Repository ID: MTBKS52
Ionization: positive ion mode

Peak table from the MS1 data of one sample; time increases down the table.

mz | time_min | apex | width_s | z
520.500 | 15.07 | 1.1e2 | 6 | -
647.464 | 15.07 | 2.1e1 | 5 | -
518.477 | 15.08 | 5.5e1 | 4 | -
590.565 | 15.09 | 9.0e1 | 5 | -
100.015 | 15.09 | 6.1e1 | 17 | -
468.461 | 15.09 | 5.5e1 | 7 | -
113.521 | 15.09 | 2.3e1 | 6 | -
537.524 | 15.09 | 6.8e1 | 4 | -
656.619 | 15.09 | 3.7e1 | 7 | -
111.283 | 15.09 | 2.6e1 | 11 | -
145.958 | 15.10 | 5.8e1 | 5 | -
523.510 | 15.10 | 5.6e1 | 9 | -
567.577 | 15.10 | 5.5e1 | 5 | -
714.680 | 15.10 | 3.1e1 | 5 | -
534.506 | 15.11 | 9.8e1 | 4 | -
616.581 | 15.11 | 5.6e1 | 4 | -
101.015 | 15.11 | 2.8e1 | 8 | -
578.576 | 15.12 | 1.0e2 | 4 | -
554.577 | 15.12 | 8.2e1 | 8 | -
144.987 | 15.12 | 7.3e1 | 4 | -
660.641 | 15.12 | 5.1e1 | 5 | -
614.579 | 15.12 | 4.9e1 | 3 | -
604.594 | 15.13 | 8.0e1 | 4 | -
686.674 | 15.13 | 4.3e1 | 4 | -
507.486 | 15.13 | 3.9e1 | 4 | -
158.964 | 15.13 | 2.8e1 | 4 | -
140.999 | 15.14 | 9.6e1 | 8 | -
572.547 | 15.14 | 5.8e1 | 6 | -
679.661 | 15.14 | 2.2e1 | 5 | -
594.605 | 15.14 | 1.1e2 | 9 | -
101.510 | 15.15 | 3.9e1 | 11 | -
669.655 | 15.15 | 1.5e1 | 5 | -
144.989 | 15.16 | 8.3e1 | 6 | -
243.896 | 15.16 | 5.7e1 | 4 | -
511.517 | 15.16 | 5.6e1 | 5 | -
114.019 | 15.16 | 4.3e1 | 13 | -
101.011 | 15.16 | 3.2e1 | 6 | -
156.992 | 15.16 | 2.0e1 | 4 | -
501.423 | 15.17 | 1.4e1 | 6 | -
149.947 | 15.17 | 1.3e1 | 5 | -
579.564 | 15.18 | 6.2e1 | 10 | -
572.519 | 15.18 | 5.3e1 | 4 | -
605.564 | 15.18 | 4.4e1 | 5 | -
645.609 | 15.18 | 3.7e1 | 3 | -
569.561 | 15.18 | 3.5e1 | 9 | -
113.969 | 15.18 | 2.9e1 | 13 | -
138.988 | 15.18 | 2.0e1 | 3 | -
139.995 | 15.19 | 1.1e2 | 4 | -
480.466 | 15.19 | 6.7e1 | 3 | -
188.979 | 15.19 | 2.5e1 | 4 | -
654.596 | 15.20 | 2.8e1 | 3 | -
576.564 | 15.20 | 1.2e2 | 12 | -
110.023 | 15.20 | 1.0e2 | 32 | -
102.097 | 15.20 | 2.3e1 | 4 | -
111.279 | 15.20 | 2.0e1 | 9 | -
648.667 | 15.21 | 7.6e1 | 5 | -
468.465 | 15.21 | 5.1e1 | 8 | -
573.529 | 15.21 | 3.7e1 | 3 | -
618.607 | 15.22 | 8.8e1 | 4 | -
652.662 | 15.22 | 5.7e1 | 5 | -
628.587 | 15.22 | 4.5e1 | 7 | -
490.440 | 15.22 | 3.0e1 | 3 | -
540.561 | 15.23 | 1.1e2 | 5 | -
482.472 | 15.23 | 7.7e1 | 4 | -
664.640 | 15.23 | 5.2e1 | 6 | -
654.707 | 15.23 | 2.5e1 | 5 | -
413.348 | 15.23 | 2.3e1 | 6 | -
141.972 | 15.24 | 1.2e2 | 5 | -
608.613 | 15.24 | 9.7e1 | 10 | -
620.613 | 15.25 | 1.1e2 | 4 | -
144.985 | 15.25 | 8.5e1 | 11 | -
602.581 | 15.25 | 8.2e1 | 4 | -
644.619 | 15.25 | 6.1e1 | 4 | -
635.638 | 15.25 | 4.9e1 | 4 | -
622.629 | 15.25 | 9.3e1 | 8 | -
518.472 | 15.25 | 6.9e1 | 4 | -
519.469 | 15.25 | 3.1e1 | 4 | -
600.572 | 15.26 | 7.4e1 | 5 | -
624.609 | 15.26 | 6.1e1 | 3 | -
601.557 | 15.26 | 3.5e1 | 8 | -
673.650 | 15.26 | 3.1e1 | 3 | -
560.539 | 15.27 | 1.0e2 | 9 | -
537.543 | 15.27 | 6.4e1 | 5 | -
619.598 | 15.27 | 5.5e1 | 6 | -
734.745 | 15.27 | 2.0e1 | 3 | -
588.563 | 15.28 | 1.1e2 | 3 | -
662.665 | 15.28 | 8.6e1 | 6 | -
497.493 | 15.28 | 4.4e1 | 7 | -
676.690 | 15.29 | 7.1e1 | 6 | -
100.014 | 15.29 | 5.4e1 | 22 | -
507.478 | 15.29 | 3.6e1 | 4 | -
604.597 | 15.30 | 1.2e2 | 9 | -
140.998 | 15.30 | 9.5e1 | 4 | -
582.605 | 15.30 | 8.7e1 | 3 | -
533.500 | 15.30 | 3.3e1 | 4 | -
686.694 | 15.31 | 5.4e1 | 3 | -
508.496 | 15.31 | 1.1e2 | 4 | -
652.668 | 15.32 | 7.1e1 | 5 | -
609.599 | 15.32 | 4.8e1 | 4 | -
671.655 | 15.32 | 3.0e1 | 4 | -
648.661 | 15.33 | 1.1e2 | 9 | -
111.284 | 15.33 | 2.2e1 | 3 | -
636.653 | 15.34 | 1.1e2 | 6 | -
286.905 | 15.34 | 2.6e1 | 6 | -
537.522 | 15.35 | 8.1e1 | 3 | -
591.576 | 15.35 | 7.4e1 | 5 | -
539.542 | 15.35 | 7.2e1 | 3 | -
140.960 | 15.35 | 1.9e1 | 4 | -
494.480 | 15.36 | 7.8e1 | 5 | -
663.669 | 15.36 | 4.0e1 | 4 | -
515.373 | 15.36 | 3.2e1 | 4 | -
742.697 | 15.36 | 2.3e1 | 5 | -
112.523 | 15.37 | 1.1e2 | 8 | -
532.475 | 15.37 | 9.0e1 | 5 | -
634.612 | 15.37 | 7.6e1 | 4 | -
584.570 | 15.37 | 6.6e1 | 6 | -
478.448 | 15.37 | 4.1e1 | 5 | -
535.513 | 15.38 | 6.2e1 | 4 | -
101.008 | 15.38 | 3.4e1 | 4 | -
626.620 | 15.39 | 5.5e1 | 5 | -
686.688 | 15.39 | 5.0e1 | 5 | -
730.732 | 15.39 | 2.9e1 | 3 | -
183.968 | 15.39 | 2.7e1 | 5 | -
454.424 | 15.39 | 2.5e1 | 4 | -
589.567 | 15.40 | 6.4e1 | 5 | -
114.020 | 15.40 | 4.1e1 | 3 | -
521.486 | 15.40 | 3.8e1 | 3 | -
681.735 | 15.40 | 2.4e1 | 5 | -
532.488 | 15.41 | 8.0e1 | 7 | -
486.504 | 15.42 | 3.4e1 | 4 | -
650.651 | 15.42 | 1.1e2 | 5 | -
142.995 | 15.42 | 4.7e1 | 6 | -
496.505 | 15.43 | 1.0e2 | 7 | -
599.599 | 15.43 | 3.8e1 | 4 | -
101.512 | 15.43 | 3.7e1 | 10 | -
705.702 | 15.43 | 2.8e1 | 4 | -
185.995 | 15.43 | 2.1e1 | 3 | -
624.646 | 15.44 | 9.5e1 | 7 | -
678.689 | 15.44 | 6.8e1 | 11 | -
165.999 | 15.44 | 1.1e1 | 4 | -
616.593 | 15.45 | 9.7e1 | 12 | -
498.504 | 15.45 | 8.0e1 | 5 | -
600.569 | 15.45 | 7.7e1 | 5 | -
541.552 | 15.45 | 6.3e1 | 4 | -
634.648 | 15.46 | 1.1e2 | 3 | -
565.564 | 15.46 | 9.4e1 | 8 | -
676.681 | 15.46 | 9.1e1 | 4 | -
610.621 | 15.47 | 1.1e2 | 5 | -
144.986 | 15.47 | 8.9e1 | 7 | -
519.481 | 15.47 | 3.9e1 | 8 | -
469.469 | 15.47 | 1.8e1 | 3 | -
632.622 | 15.47 | 1.2e2 | 7 | -
537.542 | 15.47 | 7.8e1 | 6 | -
101.013 | 15.47 | 2.6e1 | 9 | -
723.639 | 15.47 | 2.1e1 | 5 | -
638.656 | 15.48 | 8.9e1 | 6 | -
708.713 | 15.48 | 3.5e1 | 3 | -
102.094 | 15.49 | 3.0e1 | 11 | -
560.533 | 15.50 | 1.2e2 | 15 | -
617.592 | 15.50 | 7.0e1 | 4 | -
146.983 | 15.50 | 4.4e1 | 8 | -
466.448 | 15.50 | 4.1e1 | 6 | -
490.441 | 15.51 | 3.4e1 | 5 | -
114.017 | 15.51 | 3.1e1 | 12 | -
611.710 | 15.51 | 2.7e1 | 4 | -
711.657 | 15.51 | 1.9e1 | 5 | -
143.968 | 15.52 | 1.1e2 | 6 | -
595.618 | 15.52 | 7.6e1 | 4 | -
619.600 | 15.52 | 7.3e1 | 11 | -
488.419 | 15.52 | 3.2e1 | 4 | -
646.637 | 15.53 | 1.1e2 | 10 | -
642.592 | 15.53 | 4.9e1 | 4 | -
539.560 | 15.54 | 9.8e1 | 5 | -
662.672 | 15.55 | 1.1e2 | 5 | -
509.471 | 15.55 | 4.3e1 | 4 | -
519.468 | 15.55 | 3.3e1 | 5 | -
101.017 | 15.55 | 2.8e1 | 4 | -
694.614 | 15.55 | 2.0e1 | 4 | -
600.559 | 15.56 | 9.1e1 | 6 | -
676.695 | 15.56 | 8.1e1 | 4 | -
619.619 | 15.56 | 8.1e1 | 7 | -
456.455 | 15.56 | 3.6e1 | 11 | -
553.559 | 15.57 | 1.0e2 | 7 | -
702.690 | 15.57 | 6.3e1 | 6 | -
100.017 | 15.57 | 5.2e1 | 12 | -
470.480 | 15.58 | 5.4e1 | 4 | -
158.972 | 15.58 | 3.1e1 | 5 | -
486.489 | 15.58 | 3.1e1 | 7 | -
507.453 | 15.58 | 2.8e1 | 6 | -
680.697 | 15.58 | 6.7e1 | 3 | -
558.507 | 15.58 | 6.4e1 | 4 | -
141.001 | 15.58 | 5.8e1 | 5 | -
186.985 | 15.59 | 9.6e1 | 3 | -
675.671 | 15.59 | 5.9e1 | 4 | -
547.504 | 15.60 | 4.9e1 | 3 | -
617.433 | 15.60 | 2.4e1 | 3 | -
523.512 | 15.61 | 6.8e1 | 7 | -
511.512 | 15.61 | 6.4e1 | 4 | -
575.536 | 15.62 | 7.0e1 | 10 | -
603.595 | 15.62 | 6.6e1 | 5 | -
